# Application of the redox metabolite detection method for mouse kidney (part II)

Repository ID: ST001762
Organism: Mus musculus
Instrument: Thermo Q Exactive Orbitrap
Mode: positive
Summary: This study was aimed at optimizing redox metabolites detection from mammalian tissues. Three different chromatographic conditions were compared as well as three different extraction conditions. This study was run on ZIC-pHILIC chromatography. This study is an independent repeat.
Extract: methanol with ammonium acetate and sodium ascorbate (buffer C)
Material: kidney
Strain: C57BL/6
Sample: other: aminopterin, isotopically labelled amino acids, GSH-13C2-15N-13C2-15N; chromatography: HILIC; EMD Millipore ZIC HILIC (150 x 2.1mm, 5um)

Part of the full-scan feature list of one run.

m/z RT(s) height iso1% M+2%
204.032 222 1.2e5 - -
267.137 223 2.5e5 - -
247.074 223 1.4e5 - -
171.185 223 1.4e5 - -
371.315 223 8.1e4 - -
203.183 223 7.5e4 - -
924.799 223 7.1e4 - -
142.086 225 6.1e5 - -
222.079 225 4.6e5 - -
206.085 225 2.7e5 - -
255.134 225 1.2e5 - -
285.093 225 1.1e5 - -
111.092 225 9.9e4 - -
117.102 225 8.3e4 - -
174.112 225 7.8e4 - -
791.577 225 7.8e4 - -
377.145 226 1.0e6 18 -
155.081 226 1.8e5 - -
149.013 226 1.7e5 - -
269.160 226 1.7e5 - -
181.053 226 1.4e5 - -
232.138 226 1.3e5 - -
399.127 226 1.1e5 - -
287.104 226 1.0e5 - -
254.186 226 9.3e4 - -
74.099 226 9.2e4 - -
74.098 226 8.7e4 - -
280.129 226 7.7e4 - -
465.377 226 7.3e4 - -
307.059 228 6.9e5 - -
876.801 228 5.1e5 - -
336.074 228 2.8e5 - -
113.071 228 2.5e5 - -
310.164 228 1.7e5 - -
332.207 228 1.6e5 - -
232.118 228 1.5e5 - -
168.065 228 1.4e5 - -
174.076 228 1.3e5 - -
304.175 228 1.3e5 - -
461.254 228 1.3e5 - -
357.213 228 7.9e4 - -
306.202 229 1.7e5 - -
274.139 229 1.6e5 - -
822.754 229 1.2e5 65 -
250.026 229 1.2e5 - -
252.078 229 1.2e5 - -
144.102 229 1.0e5 - -
226.111 229 1.0e5 - -
240.101 231 8.0e5 26 -
169.061 231 7.7e5 10 -
232.149 231 5.0e5 - -
232.144 231 3.2e5 - -
232.142 231 3.2e5 - -
134.060 231 2.5e5 - -
878.814 231 2.2e5 - -
126.055 231 1.4e5 - -
381.132 231 1.1e5 - -
340.267 231 1.0e5 - -
162.022 231 9.6e4 - -
138.055 231 8.9e4 - -
495.238 231 8.6e4 - -
180.102 231 8.6e4 - -
354.285 231 8.4e4 - -
113.107 231 7.6e4 - -
113.023 232 2.6e5 - -
421.335 232 2.4e5 - -
319.197 232 1.6e5 - -
318.227 232 1.3e5 - -
132.102 232 7.9e4 - -
322.295 232 7.1e4 - -
516.426 234 7.6e5 - -
261.144 234 4.5e5 - -
283.103 234 3.6e5 - -
128.070 234 3.0e5 - -
272.070 234 2.7e5 - -
931.851 234 1.3e5 - -
929.835 234 1.2e5 - -
241.093 234 1.1e5 - -
282.221 234 8.2e4 - -
192.138 234 7.7e4 - -
173.081 234 7.5e4 - -
151.061 235 3.8e5 - -
118.123 235 3.8e5 - -
217.064 235 3.5e5 - -
158.081 235 2.9e5 - -
312.130 235 1.8e5 - -
143.081 235 1.6e5 - -
85.028 235 1.5e5 - -
170.081 235 1.2e5 - -
172.169 235 1.0e5 - -
141.091 235 7.9e4 - -
476.395 235 7.7e4 - -
222.043 237 3.0e5 - -
257.076 237 2.0e5 - -
431.097 237 1.2e5 - -
348.238 237 1.2e5 - -
158.117 237 7.5e4 - -
243.134 237 7.1e4 - -
850.785 238 2.6e5 - -
730.167 238 1.8e5 - -
